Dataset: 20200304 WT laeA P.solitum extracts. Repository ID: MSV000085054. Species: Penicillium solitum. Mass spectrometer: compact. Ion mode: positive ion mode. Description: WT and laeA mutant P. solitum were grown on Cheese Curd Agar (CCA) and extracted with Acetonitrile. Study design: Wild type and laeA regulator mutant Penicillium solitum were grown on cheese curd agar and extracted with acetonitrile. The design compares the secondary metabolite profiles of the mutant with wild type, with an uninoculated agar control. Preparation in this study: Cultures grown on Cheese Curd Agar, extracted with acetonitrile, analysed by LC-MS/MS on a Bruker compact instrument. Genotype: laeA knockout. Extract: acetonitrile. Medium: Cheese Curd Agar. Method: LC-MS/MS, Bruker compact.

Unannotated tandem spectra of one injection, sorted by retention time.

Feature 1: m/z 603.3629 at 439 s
strong: [116.073; 508.349; 227.102; 101.070; 351.725]
medium: [226.123; 455.272; 583.315; 102.073; 303.709]

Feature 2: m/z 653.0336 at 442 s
strong: [116.071; 200.141; 583.324]
medium: [228.133; 455.263; 342.184; 101.072; 472.291; 242.154; 244.129]

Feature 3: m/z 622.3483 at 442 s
strong: [116.070]
medium: [200.140; 211.151; 120.080; 245.130; 555.282; 382.237; 411.244; 523.817; 227.106]

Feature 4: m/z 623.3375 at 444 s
strong: [116.072]
medium: [523.812; 101.073; 595.039; 211.160; 361.186; 424.749; 183.147; 507.595; 211.139]

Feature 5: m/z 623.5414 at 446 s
strong: [116.069; 211.141; 622.035]
medium: [201.126; 595.030; 183.146; 585.322; 173.125; 594.777; 244.137]

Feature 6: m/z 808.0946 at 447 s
strong: [340.159; 226.117; 116.070; 453.240; 173.127]
medium: [101.071; 227.098; 342.183; 425.258; 198.125]

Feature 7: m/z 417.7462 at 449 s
strong: [389.242; 127.085; 389.746]
medium: [155.082; 390.243; 406.313; 322.730; 128.069; 110.069; 304.897]

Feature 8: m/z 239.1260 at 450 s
strong: [105.033]
medium: [113.967; 163.076; 130.972; 106.041; 112.955; 207.028]
weak: [117.981; 153.954; 95.051]

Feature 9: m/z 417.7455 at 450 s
strong: [389.240; 389.737; 127.085]
medium: [322.727; 390.239; 155.076; 171.109; 241.124; 360.231; 129.092]

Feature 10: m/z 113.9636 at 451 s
strong: [98.006; 107.011; 99.950]
medium: [96.083; 111.021; 100.947; 108.958; 105.011; 98.996; 100.006]

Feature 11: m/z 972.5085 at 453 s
strong: [116.071; 244.134]
medium: [227.110; 583.323; 226.120; 228.110; 478.236; 268.172; 547.327; 698.379]

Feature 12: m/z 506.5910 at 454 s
strong: [506.593]
medium: [473.573; 287.252; 467.810; 474.256; 337.195; 420.780; 466.330]
weak: [473.914; 449.806]

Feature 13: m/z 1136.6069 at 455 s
strong: [583.325; 455.263; 698.376]
medium: [227.105; 584.323; 226.117; 342.178; 116.071; 472.283; 427.268]

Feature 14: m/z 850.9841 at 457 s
strong: [437.202; 231.172]
medium: [438.210; 441.324; 550.292; 169.130; 211.144; 324.229; 409.241; 116.070]

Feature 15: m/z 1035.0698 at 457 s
strong: [583.323; 698.392]
medium: [473.277; 699.402; 244.130; 584.327; 455.281; 226.116; 242.146; 699.451]

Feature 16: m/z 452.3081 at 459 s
strong: [452.309; 156.077; 406.305]
medium: [110.072; 407.316; 325.017; 111.058; 408.326; 397.034; 351.380]

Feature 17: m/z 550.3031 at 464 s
strong: [258.161]
medium: [286.155; 259.159; 213.137; 187.091; 159.094; 241.131; 130.069; 170.060; 171.154]

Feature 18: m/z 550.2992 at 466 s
strong: [258.161]
medium: [286.157; 241.136; 259.167; 159.092; 186.133; 171.150; 265.156; 130.067; 287.156]

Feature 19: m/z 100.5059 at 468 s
strong: [95.955]

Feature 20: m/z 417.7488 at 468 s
strong: [389.236; 127.087]
medium: [390.237; 389.740; 155.079; 241.132; 354.841; 344.687; 115.957; 230.115]

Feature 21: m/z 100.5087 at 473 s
strong: [98.963]

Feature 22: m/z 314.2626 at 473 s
strong: [128.142]
medium: [129.144; 225.040]
weak: [207.030; 238.212; 224.058; 192.914; 156.885; 281.045; 166.990]

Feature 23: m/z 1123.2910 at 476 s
strong: [583.330; 340.164; 698.385; 226.121; 455.263; 227.103]
medium: [584.323; 116.070; 638.348; 342.182]

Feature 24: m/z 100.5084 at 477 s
strong: [98.959; 95.952; 98.990]
medium: [96.011]

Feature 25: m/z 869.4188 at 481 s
strong: [116.071]
medium: [226.118; 638.358; 583.319; 101.070; 455.276; 699.393; 244.128; 425.254; 342.175]

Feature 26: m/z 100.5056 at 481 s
strong: [97.938]

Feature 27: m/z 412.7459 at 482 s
strong: [384.234; 287.233; 127.087]
medium: [384.747; 110.072; 385.237; 271.111; 241.120; 405.223; 203.172]

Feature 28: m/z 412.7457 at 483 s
strong: [384.237; 127.087; 271.103; 412.746]
medium: [287.238; 155.081; 384.735; 203.180; 241.120; 232.180]

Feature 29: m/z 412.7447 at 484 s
strong: [384.235; 127.087]
medium: [271.108; 155.079; 287.240; 384.735; 232.178; 412.747; 241.118; 405.219]

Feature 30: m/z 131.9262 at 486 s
strong: [97.010; 113.962; 117.958]
medium: [98.008; 96.009; 115.964; 124.962; 95.011; 122.963; 127.007]
